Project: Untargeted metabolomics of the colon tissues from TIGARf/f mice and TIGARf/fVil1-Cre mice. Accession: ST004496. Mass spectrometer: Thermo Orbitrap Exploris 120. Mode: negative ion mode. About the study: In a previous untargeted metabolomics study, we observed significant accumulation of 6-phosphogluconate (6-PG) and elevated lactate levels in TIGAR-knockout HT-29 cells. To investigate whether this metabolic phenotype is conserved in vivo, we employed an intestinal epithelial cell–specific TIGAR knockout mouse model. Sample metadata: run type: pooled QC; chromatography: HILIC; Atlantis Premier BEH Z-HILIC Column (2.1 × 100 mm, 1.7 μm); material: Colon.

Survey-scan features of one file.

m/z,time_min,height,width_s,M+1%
392.1686,0.42,1.5e6,2,-
814.5604,0.42,1.4e6,4,-
239.1289,0.42,3.6e6,1,-
234.9837,0.42,2.4e6,1,-
146.0248,0.42,2.1e6,1,-
309.2436,0.42,1.4e6,3,-
483.3114,0.42,1.4e6,4,-
817.5793,0.42,1.4e6,5,-
283.2278,0.43,2.5e6,3,-
169.0871,0.43,1.1e6,2,-
349.0019,0.43,9.3e5,1,-
360.2207,0.43,8.0e5,2,-
282.2571,0.43,8.0e5,2,-
195.1391,0.43,4.7e6,2,-
211.1704,0.43,3.5e6,2,-
135.0452,0.43,2.2e6,2,-
313.1080,0.43,2.1e6,1,-
151.0401,0.43,1.7e6,1,-
359.2248,0.43,1.4e6,1,-
207.1391,0.43,1.3e6,3,-
125.0972,0.43,9.8e5,2,-
549.3434,0.43,8.2e5,3,-
365.2689,0.43,6.8e5,4,-
121.0295,0.43,4.8e6,1,-
255.1966,0.43,3.3e6,3,-
138.0197,0.43,3.2e6,1,-
277.1808,0.43,2.0e6,1,-
447.3475,0.43,1.4e6,4,38
178.0509,0.43,1.2e6,1,-
325.1575,0.43,1.1e6,1,-
291.1603,0.43,1.1e6,2,-
141.0169,0.43,1.0e6,5,-
498.2817,0.43,6.0e5,2,-
374.2778,0.43,4.3e5,2,-
840.5758,0.44,3.7e6,7,56
263.0054,0.44,1.4e6,1,-
108.0455,0.44,8.9e5,1,-
229.0176,0.44,7.2e5,1,-
815.5637,0.44,6.3e5,2,-
303.1601,0.44,4.8e5,3,-
217.1962,0.44,4.6e5,2,-
393.0644,0.44,2.1e6,2,-
229.1809,0.44,1.9e6,2,-
244.1013,0.44,1.7e6,2,-
409.2718,0.44,1.5e6,3,-
179.1077,0.44,1.2e6,2,-
790.5598,0.44,9.2e5,2,-
429.3007,0.44,8.0e5,3,-
251.0958,0.44,7.5e5,1,-
788.5446,0.44,5.4e5,2,-
349.2377,0.44,5.1e5,1,-
558.2559,0.44,4.7e5,1,-
433.3319,0.45,3.8e6,3,32
277.1445,0.45,2.3e6,2,-
253.1809,0.45,1.8e6,3,-
435.3113,0.45,1.6e6,3,-
540.2939,0.45,1.5e6,2,-
245.0125,0.45,1.4e6,1,-
373.2743,0.45,1.4e6,4,-
261.1860,0.45,1.3e6,2,-
431.3163,0.45,1.3e6,3,46
445.3318,0.45,1.2e6,4,-
866.5909,0.45,1.1e6,5,46
838.5595,0.45,9.2e5,2,-
353.2691,0.45,8.4e5,4,-
361.1144,0.45,7.3e5,1,-
423.2511,0.45,6.9e5,2,-
868.6061,0.45,6.4e5,2,-
224.1656,0.45,5.0e5,1,-
226.0986,0.45,4.7e5,1,-
267.1966,0.45,4.9e6,3,16
257.2122,0.45,2.6e6,2,-
84.9906,0.45,1.7e6,1,-
301.1446,0.45,1.7e6,1,-
359.2259,0.45,1.6e6,2,-
105.9894,0.45,1.3e6,1,-
537.3197,0.45,1.3e6,2,36
864.5756,0.45,9.8e5,4,-
319.1915,0.45,9.2e5,2,-
521.3480,0.45,7.2e5,3,-
500.2977,0.45,7.2e5,1,-
458.3260,0.45,6.5e5,3,-
551.3043,0.45,6.4e5,2,-
608.3567,0.45,5.1e5,2,-
183.1390,0.46,5.0e6,2,13
363.0174,0.46,1.8e6,2,-
343.2849,0.46,9.4e5,3,-
371.2798,0.46,4.2e5,2,-
261.1132,0.46,2.9e6,2,-
183.0047,0.46,2.7e6,1,-
220.1468,0.46,8.6e5,1,-
283.0612,0.46,8.6e5,1,-
255.1239,0.46,6.2e5,2,-
217.0175,0.46,5.5e5,1,-
534.3071,0.46,5.3e5,2,-
371.2586,0.46,5.0e5,2,-
174.0560,0.46,4.5e5,2,-
456.3096,0.46,4.1e5,1,-
131.0714,0.47,3.4e6,2,-
235.1373,0.47,2.9e6,2,-
325.2021,0.47,2.3e6,4,-
470.2991,0.47,1.8e6,3,-
93.0094,0.47,1.4e6,1,-
209.0675,0.47,1.3e6,1,-
417.3005,0.47,9.6e5,2,-
248.9897,0.47,9.1e5,1,-
336.2263,0.47,9.1e5,3,-
596.3567,0.47,7.8e5,2,-
403.2850,0.47,7.0e5,2,-
230.0857,0.47,6.2e5,1,-
818.5895,0.47,6.1e5,3,-
323.1865,0.47,4.9e6,4,17
227.1653,0.47,2.9e6,3,20
215.0020,0.47,2.6e6,1,-
309.1708,0.47,2.5e6,2,-
272.0962,0.47,2.2e6,1,-
251.1652,0.47,1.2e6,4,-
720.3787,0.47,1.2e6,1,-
630.3412,0.47,1.1e6,3,-
472.2185,0.47,8.3e5,2,-
201.0227,0.47,7.5e5,1,-
222.1580,0.47,5.4e5,3,-
485.3270,0.47,3.8e6,3,36
169.1234,0.47,3.8e6,2,-
283.1915,0.47,2.5e6,3,-
226.0072,0.47,2.3e6,1,-
99.0088,0.47,1.8e6,2,-
239.1264,0.47,1.6e6,1,-
234.9741,0.47,1.6e6,1,-
287.1687,0.47,1.5e6,1,-
345.2101,0.47,1.4e6,2,-
844.4072,0.47,1.4e6,1,-
559.3043,0.47,1.3e6,3,-
268.0649,0.47,1.2e6,1,-
479.2648,0.47,1.1e6,3,-
475.3428,0.47,1.1e6,3,-
556.3045,0.47,1.0e6,2,-
271.1089,0.47,9.8e5,1,-
461.3269,0.47,9.3e5,4,-
503.2648,0.47,8.4e5,2,-
489.3583,0.47,8.0e5,3,-
539.3357,0.47,7.8e5,2,-
273.0769,0.47,7.2e5,1,-
443.3163,0.47,7.0e5,4,-
865.5018,0.47,6.8e5,3,-
85.0043,0.47,6.6e5,3,-
301.2387,0.47,6.1e5,1,-
425.3056,0.47,5.8e5,2,-
297.2072,0.47,5.5e5,3,-
552.2731,0.48,3.7e6,2,35
487.3427,0.48,2.8e6,2,38
227.0044,0.48,1.8e6,1,-
538.3511,0.48,1.7e6,2,-
608.3935,0.48,1.6e6,1,-
583.3601,0.48,1.6e6,2,-
387.1017,0.48,1.2e6,1,-
441.3007,0.48,1.1e6,3,-
355.2848,0.48,1.1e6,5,-
379.2483,0.48,1.1e6,5,-
585.3526,0.48,1.1e6,3,-
215.1288,0.48,1.0e6,2,-
477.3583,0.48,9.4e5,4,-
181.1234,0.48,9.0e5,1,-
344.2436,0.48,6.7e5,1,-
433.2954,0.48,4.5e5,3,-
215.1652,0.48,4.9e6,2,16
602.3462,0.48,3.8e6,4,34
501.3219,0.48,3.4e6,2,35
506.2887,0.48,3.0e6,2,26
245.0489,0.48,2.7e6,1,-
565.3624,0.48,2.4e6,4,38
72.9931,0.48,1.8e6,1,-
563.3469,0.48,1.7e6,3,-
606.3778,0.48,9.8e5,3,-
566.3826,0.48,8.8e5,4,-
335.2229,0.49,4.8e6,3,-
287.2228,0.49,4.5e6,2,-
199.1340,0.49,3.8e6,2,-
230.0129,0.49,3.7e6,1,-
506.3251,0.49,3.5e6,2,32
508.3408,0.49,3.5e6,2,32
355.2484,0.49,3.3e6,2,-
557.3206,0.49,3.3e6,6,20
884.6022,0.49,3.1e6,2,43
327.2541,0.49,3.1e6,2,-
481.2570,0.49,2.9e6,2,-
781.5623,0.49,2.8e6,1,-
568.3620,0.49,2.8e6,4,-
511.3042,0.49,2.7e6,2,-
557.2891,0.49,2.5e6,2,54
533.2885,0.49,2.4e6,2,-
201.1496,0.49,2.2e6,2,-
274.1120,0.49,2.1e6,1,-
341.1964,0.49,2.1e6,2,-
847.6090,0.49,2.1e6,1,-
251.1289,0.49,1.9e6,1,-
604.3624,0.49,1.9e6,2,-
504.2730,0.49,1.8e6,1,-
463.3427,0.49,1.8e6,3,-
466.2935,0.49,1.6e6,2,-
449.2906,0.49,1.6e6,2,-
270.2076,0.49,1.5e6,1,-
269.1759,0.49,1.5e6,2,-
271.1915,0.49,1.4e6,1,-
155.1078,0.49,1.4e6,2,-
485.2906,0.49,1.4e6,2,-
344.2073,0.49,1.3e6,1,-
505.2568,0.49,1.3e6,2,-
258.0806,0.49,1.2e6,1,-
535.3040,0.49,1.2e6,2,-
201.1132,0.49,1.2e6,1,-
367.2121,0.49,1.1e6,2,-
273.1344,0.49,1.1e6,2,-
349.2014,0.49,1.1e6,3,-
183.1027,0.49,1.0e6,2,-
403.2488,0.49,1.0e6,2,-
626.3464,0.49,1.0e6,3,-
383.2434,0.49,9.8e5,2,-
377.2334,0.49,9.6e5,2,-
263.1288,0.49,9.6e5,1,-
526.2575,0.49,8.2e5,1,-
475.3061,0.49,8.0e5,3,-
181.1597,0.49,7.6e5,2,-
323.2228,0.49,7.4e5,3,-
375.2746,0.49,6.8e5,2,-
395.2432,0.49,6.2e5,4,-
515.3046,0.49,5.7e5,2,-
293.0160,0.49,4.9e6,1,-
371.2069,0.49,3.8e6,1,-
912.6336,0.49,3.8e6,2,67
271.2068,0.49,3.7e6,1,-
487.3064,0.49,3.7e6,1,27
329.1905,0.49,3.7e6,1,-
910.6175,0.49,3.6e6,1,43
504.3095,0.49,3.3e6,2,21
451.3062,0.49,3.3e6,2,26
201.0710,0.49,3.0e6,2,-
257.1758,0.49,3.0e6,1,-
173.1183,0.49,2.8e6,1,-
460.2830,0.49,2.8e6,2,18
202.0543,0.49,2.8e6,1,-
357.2640,0.49,2.8e6,2,-
450.2064,0.49,2.7e6,1,-
339.2534,0.49,2.7e6,2,-
189.1285,0.49,2.6e6,1,-
373.2590,0.49,2.5e6,2,-
528.3096,0.49,2.5e6,2,30
259.1914,0.49,2.4e6,1,-
227.1289,0.49,2.4e6,1,-
613.3741,0.49,2.4e6,1,-
465.2855,0.49,2.3e6,2,-
177.0921,0.49,2.3e6,2,-
254.0129,0.49,2.3e6,1,-
237.1496,0.49,2.2e6,2,-
393.0645,0.49,2.1e6,1,-
359.2797,0.49,2.0e6,2,-
193.0904,0.49,1.9e6,1,-
203.0020,0.49,1.9e6,1,-
863.6040,0.49,1.9e6,1,45
299.1864,0.49,1.9e6,1,-
551.2544,0.49,1.9e6,1,-
489.3221,0.49,1.9e6,2,-
297.1344,0.49,1.8e6,1,-
514.3245,0.49,1.8e6,2,-
381.2641,0.49,1.7e6,2,-
255.1602,0.49,1.6e6,2,-
449.3267,0.49,1.6e6,2,-
743.5103,0.49,1.6e6,1,-
846.5499,0.49,1.6e6,1,-
447.3114,0.49,1.5e6,1,-
677.4186,0.49,1.5e6,1,-
98.5138,0.49,1.4e6,1,-
241.1445,0.49,1.3e6,2,-
387.2535,0.49,1.3e6,3,-
527.2975,0.49,1.2e6,1,-
561.3310,0.49,1.1e6,3,-
503.3379,0.49,1.1e6,2,-
397.2590,0.49,1.1e6,2,-
267.1602,0.49,1.0e6,3,-
438.2623,0.49,9.8e5,1,-
295.1916,0.49,9.4e5,1,-
141.0921,0.49,9.2e5,2,-
393.2278,0.49,9.2e5,2,-
424.2464,0.49,9.1e5,1,-
477.3220,0.49,8.7e5,2,-
325.2386,0.49,8.6e5,3,-
435.2514,0.49,8.5e5,2,-
197.1183,0.49,8.4e5,2,-
271.1551,0.49,8.3e5,2,-
858.5866,0.49,8.2e5,1,-
257.1395,0.49,8.1e5,2,-
243.1602,0.49,7.7e5,5,-
343.2484,0.49,7.5e5,2,-
129.0557,0.49,5.6e5,2,-
522.2836,0.50,4.7e6,2,-
597.3047,0.50,4.0e6,2,-
371.2432,0.50,3.5e6,2,29
185.1183,0.50,3.3e6,1,-
171.1027,0.50,2.9e6,4,-
203.0823,0.50,2.5e6,2,-
401.1634,0.50,2.5e6,1,-
473.2893,0.50,2.0e6,2,-
296.0823,0.50,2.0e6,1,-
498.2895,0.50,1.8e6,2,-
621.3056,0.50,1.8e6,2,-
301.2021,0.50,1.7e6,2,-
688.3749,0.50,1.7e6,1,-
229.1445,0.50,1.6e6,2,-
403.2697,0.50,1.6e6,2,-
248.0800,0.50,1.4e6,1,-
498.2624,0.50,1.2e6,1,-
270.1170,0.50,1.1e6,1,-
422.2675,0.50,1.0e6,1,-
231.1601,0.50,9.4e5,2,-
387.2384,0.50,9.3e5,2,-
566.3461,0.50,8.7e5,2,-
479.3375,0.50,8.2e5,2,-
544.2680,0.50,7.8e5,2,-
520.2680,0.50,6.9e5,1,-
606.9100,0.50,6.8e5,1,-
459.3114,0.50,6.8e5,3,-
526.3149,0.50,3.9e6,2,-
595.2889,0.50,3.3e6,2,-
299.2228,0.50,2.4e6,2,-
343.2120,0.50,2.1e6,2,-
438.2986,0.50,1.7e6,2,-
301.1213,0.50,1.6e6,2,-
427.2616,0.50,1.5e6,1,-
345.2276,0.50,1.5e6,2,-
570.3412,0.50,1.3e6,2,-
129.0921,0.50,1.2e6,4,-
490.3263,0.50,1.1e6,2,-
443.1709,0.50,1.0e6,1,-
377.2692,0.50,8.5e5,2,-
663.3181,0.50,8.5e5,1,-
464.2779,0.50,8.1e5,2,-
468.2730,0.50,7.9e5,2,-
568.2680,0.50,7.1e5,2,-
740.4927,0.51,2.2e6,2,-
540.3667,0.51,1.3e6,3,-
228.1605,0.51,9.0e5,3,-
409.2356,0.51,7.1e5,2,-
354.0365,0.52,7.3e5,3,-
596.2924,0.52,6.9e5,2,-
902.6124,0.52,6.4e5,7,-
1049.6784,0.52,7.8e5,2,-
277.2173,0.52,3.9e5,3,-
353.0331,0.53,4.5e6,3,-
93.0346,0.53,3.0e6,2,5
636.3493,0.53,1.9e6,7,-
159.1027,0.53,9.9e5,9,-
125.9004,0.53,8.9e5,4,-
79.9573,0.53,6.7e5,2,-
125.8992,0.53,5.3e5,4,-
765.3608,0.53,4.3e5,3,-
123.9021,0.53,1.6e6,5,-
279.0809,0.53,5.5e5,3,-
141.0170,0.54,1.8e6,2,-
114.9363,0.54,1.3e6,4,-
816.5759,0.54,6.6e5,11,-
116.9345,0.54,5.7e5,4,-
214.8329,0.55,6.9e5,5,-
212.8347,0.55,6.4e5,5,-
554.2623,0.55,7.1e5,3,-
211.1340,0.56,4.1e6,9,13
168.9894,0.56,2.4e6,3,5
141.0170,0.57,1.9e6,2,-
79.9572,0.57,6.6e5,2,-
151.0401,0.57,5.5e5,3,-
841.5792,0.57,4.8e5,10,-
121.0408,0.57,4.0e5,2,-
230.9969,0.57,2.5e6,2,9
217.0030,0.57,4.5e5,13,-
112.9856,0.58,3.4e6,3,-
79.9573,0.58,1.5e6,2,-
95.0251,0.59,1.7e6,2,-
467.3012,0.59,1.9e6,34,32
189.9858,0.59,1.1e6,2,-
125.0357,0.59,6.7e5,5,-
248.9733,0.59,4.4e5,70,-
409.2864,0.60,5.8e5,33,-
204.9812,0.60,5.7e5,2,-
664.3809,0.60,4.8e5,13,-
95.0251,0.60,1.6e6,2,7
572.2184,0.60,9.1e5,8,-
129.0557,0.61,1.6e6,3,-
241.0830,0.61,9.5e5,12,-
161.9866,0.61,4.7e5,3,-
190.9821,0.61,2.9e6,2,-
168.9894,0.62,2.5e6,4,-
281.1395,0.62,7.6e5,14,18
146.9660,0.63,1.3e6,3,-
136.9993,0.63,3.9e5,3,-
408.2832,0.64,3.6e6,48,-
174.0230,0.64,1.2e6,4,7
141.0170,0.65,1.6e6,9,-
509.3117,0.65,4.1e5,4,37
182.0458,0.66,6.4e5,2,-
137.0244,0.66,3.0e6,2,-
149.0608,0.66,1.9e6,1,-
